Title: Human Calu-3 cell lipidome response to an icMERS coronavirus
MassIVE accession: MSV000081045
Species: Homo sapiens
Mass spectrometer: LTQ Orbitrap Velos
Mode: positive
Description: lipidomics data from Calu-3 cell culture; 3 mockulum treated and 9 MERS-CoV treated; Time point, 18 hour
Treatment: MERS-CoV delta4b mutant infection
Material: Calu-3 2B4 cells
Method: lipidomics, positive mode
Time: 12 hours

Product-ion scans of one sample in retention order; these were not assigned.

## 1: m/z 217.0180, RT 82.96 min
Mz 95.064 Int 3, Mz 101.019 Int 5, Mz 111.108 Int 8, Mz 115.045 Int 6, Mz 128.922 Int 6, Mz 133.051 Int 24, Mz 139.030 Int 8, Mz 145.033 Int 3, Mz 147.018 Int 4, Mz 155.002 Int 96, Mz 157.092 Int 100, Mz 157.997 Int 35, Mz 161.092 Int 19, Mz 173.142 Int 90, Mz 175.059 Int 29, Mz 179.012 Int 4, Mz 182.230 Int 4, Mz 183.119 Int 8, Mz 189.147 Int 6, Mz 199.145 Int 78, Mz 200.046 Int 10

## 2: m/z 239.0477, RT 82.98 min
Mz 116.968 Int 47, Mz 117.971 Int 20, Mz 120.973 Int 4, Mz 138.000 Int 100, Mz 138.985 Int 10, Mz 156.011 Int 8, Mz 162.001 Int 42, Mz 163.969 Int 4, Mz 179.027 Int 76, Mz 180.011 Int 9, Mz 180.995 Int 55, Mz 182.154 Int 22, Mz 195.037 Int 4, Mz 196.039 Int 34, Mz 196.169 Int 6, Mz 197.041 Int 67, Mz 221.203 Int 4, Mz 222.185 Int 6

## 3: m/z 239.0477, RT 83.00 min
Mz 89.055 Int 6, Mz 133.021 Int 22, Mz 151.139 Int 3, Mz 177.151 Int 6, Mz 178.199 Int 6, Mz 178.969 Int 100, Mz 179.832 Int 3, Mz 181.095 Int 8, Mz 182.169 Int 10, Mz 193.119 Int 4, Mz 195.134 Int 5, Mz 195.998 Int 17, Mz 197.064 Int 51, Mz 203.239 Int 6, Mz 221.215 Int 41, Mz 222.230 Int 10

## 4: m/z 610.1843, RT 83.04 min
Mz 147.066 Int 4, Mz 149.045 Int 14, Mz 221.085 Int 31, Mz 239.095 Int 9, Mz 266.999 Int 11, Mz 281.051 Int 19, Mz 285.010 Int 21, Mz 299.062 Int 14, Mz 344.977 Int 3, Mz 355.070 Int 100, Mz 400.985 Int 14, Mz 415.037 Int 9, Mz 418.996 Int 4

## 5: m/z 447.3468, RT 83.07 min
Mz 85.055 Int 20, Mz 99.029 Int 18, Mz 141.048 Int 75, Mz 148.986 Int 5, Mz 289.135 Int 100, Mz 307.180 Int 32, Mz 429.472 Int 4, Mz 431.015 Int 5

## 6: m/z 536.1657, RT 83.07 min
Mz 147.066 Int 14, Mz 149.045 Int 44, Mz 167.056 Int 6, Mz 221.085 Int 13, Mz 223.064 Int 10, Mz 225.043 Int 3, Mz 239.096 Int 4, Mz 281.052 Int 100, Mz 299.062 Int 68, Mz 326.966 Int 12, Mz 341.018 Int 16, Mz 344.977 Int 16, Mz 355.071 Int 3, Mz 359.029 Int 11, Mz 415.037 Int 49

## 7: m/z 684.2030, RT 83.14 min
Mz 147.066 Int 7, Mz 149.045 Int 25, Mz 167.056 Int 3, Mz 207.033 Int 8, Mz 221.084 Int 45, Mz 223.064 Int 7, Mz 225.043 Int 25, Mz 239.095 Int 15, Mz 266.999 Int 10, Mz 281.051 Int 14, Mz 285.010 Int 17, Mz 295.104 Int 3, Mz 299.062 Int 12, Mz 341.018 Int 100, Mz 355.070 Int 65, Mz 359.029 Int 70, Mz 400.985 Int 16, Mz 418.993 Int 4, Mz 429.088 Int 39, Mz 475.003 Int 7

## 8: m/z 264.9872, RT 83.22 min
Mz 221.993 Int 6, Mz 222.977 Int 100, Mz 223.978 Int 79, Mz 224.979 Int 25, Mz 247.242 Int 3, Mz 264.987 Int 83

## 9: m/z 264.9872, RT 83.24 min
Mz 81.078 Int 4, Mz 97.135 Int 7, Mz 109.113 Int 3, Mz 121.045 Int 4, Mz 123.084 Int 8, Mz 135.146 Int 8, Mz 137.112 Int 6, Mz 149.193 Int 5, Mz 151.081 Int 7, Mz 163.165 Int 6, Mz 179.225 Int 5, Mz 181.022 Int 6, Mz 191.169 Int 7, Mz 193.195 Int 4, Mz 205.110 Int 12, Mz 206.130 Int 5, Mz 207.064 Int 9, Mz 208.139 Int 7, Mz 209.218 Int 6, Mz 219.201 Int 9, Mz 221.153 Int 4, Mz 222.148 Int 4, Mz 223.068 Int 5, Mz 229.245 Int 7, Mz 237.213 Int 7, Mz 247.256 Int 100

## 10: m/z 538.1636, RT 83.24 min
Mz 147.066 Int 24, Mz 149.045 Int 73, Mz 150.044 Int 10, Mz 151.042 Int 19, Mz 167.056 Int 11, Mz 221.084 Int 19, Mz 222.085 Int 5, Mz 223.066 Int 12, Mz 225.060 Int 7, Mz 239.094 Int 7, Mz 281.051 Int 89, Mz 282.052 Int 39, Mz 282.279 Int 10, Mz 283.049 Int 100, Mz 299.062 Int 65, Mz 299.306 Int 4, Mz 300.062 Int 29, Mz 301.059 Int 70, Mz 304.904 Int 5, Mz 326.964 Int 7, Mz 327.966 Int 5, Mz 328.963 Int 19, Mz 341.018 Int 10, Mz 342.017 Int 5, Mz 343.015 Int 22, Mz 344.976 Int 9, Mz 345.977 Int 8, Mz 346.974 Int 21, Mz 357.069 Int 4, Mz 361.026 Int 14, Mz 415.036 Int 13, Mz 416.038 Int 14, Mz 417.035 Int 92, Mz 419.854 Int 10, Mz 478.869 Int 7, Mz 505.107 Int 7

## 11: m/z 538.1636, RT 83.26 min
Mz 281.118 Int 10, Mz 282.095 Int 5, Mz 283.037 Int 12, Mz 505.164 Int 36, Mz 521.159 Int 100

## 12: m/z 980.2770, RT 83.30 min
Mz 211.093 Int 6, Mz 281.077 Int 25, Mz 283.190 Int 12, Mz 305.352 Int 6, Mz 341.155 Int 15, Mz 355.193 Int 62, Mz 429.129 Int 100, Mz 503.215 Int 57, Mz 526.635 Int 7, Mz 539.648 Int 6, Mz 576.674 Int 14, Mz 625.727 Int 8, Mz 656.617 Int 11, Mz 693.320 Int 7, Mz 713.671 Int 7, Mz 769.837 Int 8, Mz 784.885 Int 7, Mz 796.821 Int 7, Mz 797.785 Int 15, Mz 840.742 Int 6, Mz 842.879 Int 9, Mz 854.654 Int 8, Mz 872.795 Int 11, Mz 893.215 Int 7, Mz 894.879 Int 32, Mz 895.866 Int 24, Mz 899.164 Int 6, Mz 904.270 Int 11, Mz 919.815 Int 14, Mz 920.870 Int 32, Mz 922.962 Int 10, Mz 936.202 Int 7, Mz 937.693 Int 7, Mz 962.380 Int 36, Mz 963.137 Int 41, Mz 963.868 Int 16

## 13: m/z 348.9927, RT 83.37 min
Mz 104.059 Int 32, Mz 109.102 Int 41, Mz 225.962 Int 36, Mz 278.330 Int 34, Mz 288.984 Int 100

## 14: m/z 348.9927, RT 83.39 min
Mz 123.075 Int 6, Mz 141.028 Int 5, Mz 151.128 Int 4, Mz 164.085 Int 14, Mz 169.178 Int 6, Mz 179.185 Int 9, Mz 187.015 Int 8, Mz 189.160 Int 8, Mz 190.116 Int 5, Mz 201.173 Int 4, Mz 203.131 Int 6, Mz 207.051 Int 8, Mz 225.216 Int 15, Mz 227.201 Int 9, Mz 229.273 Int 5, Mz 235.290 Int 6, Mz 244.252 Int 5, Mz 247.201 Int 7, Mz 249.151 Int 22, Mz 250.237 Int 7, Mz 261.290 Int 5, Mz 263.307 Int 6, Mz 264.232 Int 5, Mz 279.231 Int 7, Mz 288.996 Int 19, Mz 291.278 Int 17, Mz 293.301 Int 8, Mz 305.250 Int 11, Mz 307.358 Int 10, Mz 311.359 Int 8, Mz 312.282 Int 8, Mz 313.338 Int 22, Mz 317.055 Int 4, Mz 331.234 Int 100, Mz 332.272 Int 16, Mz 340.784 Int 5

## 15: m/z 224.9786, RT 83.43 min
Mz 139.009 Int 8, Mz 151.140 Int 11, Mz 161.095 Int 5, Mz 164.194 Int 7, Mz 165.122 Int 11, Mz 166.098 Int 3, Mz 167.176 Int 4, Mz 168.141 Int 10, Mz 179.209 Int 15, Mz 182.226 Int 14, Mz 183.226 Int 13, Mz 184.020 Int 9, Mz 189.196 Int 8, Mz 197.199 Int 11, Mz 207.216 Int 100, Mz 208.193 Int 12, Mz 208.994 Int 6

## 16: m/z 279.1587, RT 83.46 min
Mz 80.973 Int 4, Mz 123.035 Int 3, Mz 147.096 Int 3, Mz 149.008 Int 24, Mz 161.131 Int 3, Mz 162.083 Int 3, Mz 163.062 Int 12, Mz 167.014 Int 12, Mz 172.147 Int 14, Mz 183.124 Int 4, Mz 195.214 Int 4, Mz 205.044 Int 100, Mz 209.169 Int 6, Mz 217.139 Int 5, Mz 219.154 Int 10, Mz 221.274 Int 3, Mz 233.200 Int 4, Mz 237.056 Int 12, Mz 243.200 Int 9, Mz 261.209 Int 70, Mz 262.304 Int 11

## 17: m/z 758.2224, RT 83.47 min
Mz 147.065 Int 7, Mz 149.045 Int 32, Mz 184.073 Int 100, Mz 207.034 Int 5, Mz 221.085 Int 28, Mz 225.043 Int 12, Mz 239.094 Int 6, Mz 281.051 Int 54, Mz 285.010 Int 8, Mz 299.062 Int 35, Mz 326.965 Int 6, Mz 341.018 Int 35, Mz 344.978 Int 6, Mz 355.070 Int 25, Mz 359.029 Int 27, Mz 415.036 Int 32, Mz 429.090 Int 9

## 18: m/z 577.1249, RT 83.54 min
Mz 137.025 Int 5, Mz 183.072 Int 6, Mz 221.139 Int 5, Mz 280.996 Int 6, Mz 307.278 Int 5, Mz 313.215 Int 6, Mz 323.129 Int 8, Mz 355.139 Int 7, Mz 415.240 Int 7, Mz 437.235 Int 5, Mz 445.514 Int 6, Mz 454.428 Int 6, Mz 461.350 Int 5, Mz 473.382 Int 8, Mz 487.753 Int 6, Mz 488.977 Int 15, Mz 490.517 Int 5, Mz 492.346 Int 6, Mz 494.749 Int 10, Mz 503.466 Int 14, Mz 505.530 Int 8, Mz 514.538 Int 7, Mz 515.530 Int 14, Mz 516.689 Int 19, Mz 517.464 Int 47, Mz 519.286 Int 20, Mz 531.567 Int 8, Mz 532.502 Int 6, Mz 533.485 Int 5, Mz 535.879 Int 9, Mz 540.510 Int 5, Mz 541.571 Int 5, Mz 558.551 Int 48, Mz 559.524 Int 100, Mz 560.544 Int 25, Mz 568.983 Int 15

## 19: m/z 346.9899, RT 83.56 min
Mz 95.093 Int 6, Mz 132.997 Int 4, Mz 137.088 Int 5, Mz 149.151 Int 14, Mz 167.060 Int 11, Mz 187.119 Int 17, Mz 193.079 Int 9, Mz 203.158 Int 11, Mz 207.155 Int 15, Mz 208.055 Int 5, Mz 217.111 Int 8, Mz 223.055 Int 4, Mz 225.133 Int 8, Mz 227.262 Int 19, Mz 231.242 Int 9, Mz 239.123 Int 7, Mz 247.169 Int 8, Mz 253.770 Int 4, Mz 258.922 Int 7, Mz 261.898 Int 8, Mz 263.243 Int 11, Mz 269.307 Int 13, Mz 277.105 Int 13, Mz 283.096 Int 5, Mz 287.132 Int 31, Mz 287.867 Int 4, Mz 289.187 Int 22, Mz 302.224 Int 5, Mz 303.327 Int 20, Mz 304.316 Int 18, Mz 305.156 Int 11, Mz 319.163 Int 7, Mz 329.308 Int 100, Mz 330.212 Int 21, Mz 332.188 Int 9, Mz 343.346 Int 5

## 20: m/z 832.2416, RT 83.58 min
Mz 183.972 Int 82, Mz 185.022 Int 8, Mz 221.013 Int 6, Mz 266.974 Int 8, Mz 281.005 Int 12, Mz 299.005 Int 4, Mz 341.048 Int 4, Mz 355.037 Int 100, Mz 415.039 Int 4, Mz 429.197 Int 11, Mz 503.169 Int 17, Mz 577.299 Int 10, Mz 648.642 Int 3, Mz 747.593 Int 3, Mz 772.435 Int 13, Mz 773.527 Int 5, Mz 802.823 Int 4, Mz 813.597 Int 9, Mz 814.690 Int 9, Mz 815.467 Int 12

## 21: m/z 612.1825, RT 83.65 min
Mz 147.066 Int 6, Mz 149.045 Int 21, Mz 151.042 Int 4, Mz 221.085 Int 34, Mz 222.085 Int 11, Mz 223.081 Int 15, Mz 239.095 Int 11, Mz 241.092 Int 4, Mz 267.000 Int 9, Mz 268.000 Int 5, Mz 268.996 Int 8, Mz 281.051 Int 16, Mz 282.052 Int 7, Mz 283.049 Int 11, Mz 285.010 Int 20, Mz 286.010 Int 8, Mz 287.007 Int 14, Mz 299.062 Int 11, Mz 300.063 Int 7, Mz 301.059 Int 9, Mz 346.977 Int 3, Mz 355.070 Int 65, Mz 356.071 Int 41, Mz 357.068 Int 100, Mz 400.985 Int 7, Mz 401.985 Int 6, Mz 402.983 Int 18, Mz 415.037 Int 4, Mz 416.037 Int 4, Mz 417.036 Int 13, Mz 420.993 Int 5, Mz 491.056 Int 3

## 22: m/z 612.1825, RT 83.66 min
Mz 221.067 Int 5, Mz 281.018 Int 3, Mz 283.017 Int 3, Mz 355.055 Int 55, Mz 356.036 Int 32, Mz 357.028 Int 100, Mz 373.086 Int 5, Mz 579.083 Int 9, Mz 595.092 Int 7

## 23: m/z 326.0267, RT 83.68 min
Mz 222.994 Int 4, Mz 223.978 Int 7, Mz 224.979 Int 74, Mz 266.006 Int 36, Mz 266.990 Int 100

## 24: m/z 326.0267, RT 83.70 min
Mz 214.270 Int 4, Mz 251.221 Int 5, Mz 265.927 Int 100, Mz 266.934 Int 44, Mz 268.111 Int 8, Mz 284.126 Int 4, Mz 290.264 Int 3, Mz 307.321 Int 6, Mz 308.227 Int 36, Mz 309.191 Int 12

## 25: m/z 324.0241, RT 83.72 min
Mz 155.169 Int 3, Mz 180.079 Int 6, Mz 183.238 Int 4, Mz 187.020 Int 6, Mz 193.201 Int 6, Mz 194.142 Int 4, Mz 205.172 Int 5, Mz 210.106 Int 6, Mz 235.095 Int 11, Mz 236.151 Int 7, Mz 237.167 Int 3, Mz 239.011 Int 9, Mz 242.983 Int 4, Mz 250.147 Int 4, Mz 251.285 Int 13, Mz 262.184 Int 7, Mz 263.931 Int 73, Mz 264.971 Int 100, Mz 266.107 Int 28, Mz 267.166 Int 7, Mz 268.210 Int 6, Mz 269.121 Int 3, Mz 278.274 Int 7, Mz 279.227 Int 4, Mz 280.210 Int 7, Mz 281.325 Int 6, Mz 282.220 Int 16, Mz 288.263 Int 5, Mz 290.349 Int 3, Mz 292.055 Int 5, Mz 305.244 Int 25, Mz 306.166 Int 70, Mz 307.225 Int 32

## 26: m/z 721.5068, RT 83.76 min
Mz 184.044 Int 40, Mz 239.147 Int 13, Mz 242.266 Int 9, Mz 287.232 Int 11, Mz 395.297 Int 15, Mz 419.329 Int 12, Mz 420.731 Int 10, Mz 448.285 Int 8, Mz 475.455 Int 12, Mz 477.411 Int 9, Mz 485.448 Int 18, Mz 533.988 Int 9, Mz 546.014 Int 12, Mz 571.690 Int 9, Mz 575.754 Int 13, Mz 589.795 Int 8, Mz 597.599 Int 14, Mz 605.620 Int 22, Mz 636.719 Int 9, Mz 639.392 Int 23, Mz 647.394 Int 12, Mz 659.882 Int 20, Mz 660.738 Int 21, Mz 661.598 Int 100, Mz 663.501 Int 63, Mz 665.416 Int 14, Mz 667.592 Int 9, Mz 677.136 Int 14, Mz 678.800 Int 17, Mz 684.480 Int 15, Mz 685.728 Int 13, Mz 686.834 Int 15, Mz 702.794 Int 47, Mz 703.722 Int 65, Mz 704.532 Int 30, Mz 713.112 Int 22

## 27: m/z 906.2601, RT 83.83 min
Mz 221.129 Int 6, Mz 248.924 Int 5, Mz 266.970 Int 5, Mz 281.100 Int 11, Mz 299.081 Int 4, Mz 325.113 Int 6, Mz 341.111 Int 30, Mz 355.134 Int 37, Mz 358.851 Int 6, Mz 429.159 Int 87, Mz 577.509 Int 10, Mz 578.620 Int 7, Mz 579.701 Int 4, Mz 603.754 Int 6, Mz 604.659 Int 23, Mz 605.650 Int 34, Mz 606.653 Int 42, Mz 607.761 Int 7, Mz 621.790 Int 6, Mz 632.708 Int 9, Mz 695.712 Int 4, Mz 723.988 Int 4, Mz 782.807 Int 6, Mz 783.808 Int 4, Mz 802.538 Int 4, Mz 813.586 Int 4, Mz 821.526 Int 5, Mz 823.562 Int 6, Mz 824.595 Int 6, Mz 845.709 Int 10, Mz 846.873 Int 26, Mz 847.804 Int 100, Mz 862.557 Int 4, Mz 887.974 Int 16, Mz 888.845 Int 24, Mz 889.552 Int 5

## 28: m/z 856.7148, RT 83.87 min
Mz 183.945 Int 100, Mz 342.333 Int 5, Mz 365.416 Int 4, Mz 446.289 Int 6, Mz 523.398 Int 4, Mz 552.767 Int 4, Mz 571.592 Int 5, Mz 572.892 Int 10, Mz 573.533 Int 7, Mz 574.533 Int 8, Mz 581.413 Int 4, Mz 599.422 Int 24, Mz 600.547 Int 39, Mz 602.546 Int 12, Mz 614.693 Int 6, Mz 651.818 Int 5, Mz 673.460 Int 9, Mz 702.911 Int 4, Mz 708.551 Int 5, Mz 711.189 Int 6, Mz 713.627 Int 10, Mz 716.781 Int 5, Mz 726.362 Int 4, Mz 769.665 Int 10, Mz 779.599 Int 5, Mz 794.680 Int 7, Mz 796.577 Int 18, Mz 797.688 Int 76, Mz 798.731 Int 10, Mz 806.191 Int 5, Mz 813.280 Int 6, Mz 814.653 Int 6, Mz 818.544 Int 3, Mz 821.686 Int 6, Mz 838.682 Int 25, Mz 839.823 Int 7

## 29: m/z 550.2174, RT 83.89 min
Mz 147.066 Int 8, Mz 149.045 Int 32, Mz 167.056 Int 3, Mz 207.033 Int 13, Mz 209.011 Int 4, Mz 221.084 Int 100, Mz 225.043 Int 37, Mz 239.095 Int 26, Mz 281.051 Int 27, Mz 295.103 Int 20, Mz 299.062 Int 16, Mz 355.069 Int 8, Mz 369.122 Int 12

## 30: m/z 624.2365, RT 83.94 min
Mz 147.065 Int 9, Mz 149.045 Int 28, Mz 167.056 Int 4, Mz 207.033 Int 19, Mz 209.012 Int 3, Mz 221.084 Int 100, Mz 225.043 Int 52, Mz 239.095 Int 28, Mz 281.051 Int 30, Mz 295.103 Int 33, Mz 299.061 Int 21, Mz 341.020 Int 3, Mz 355.072 Int 7, Mz 369.120 Int 8
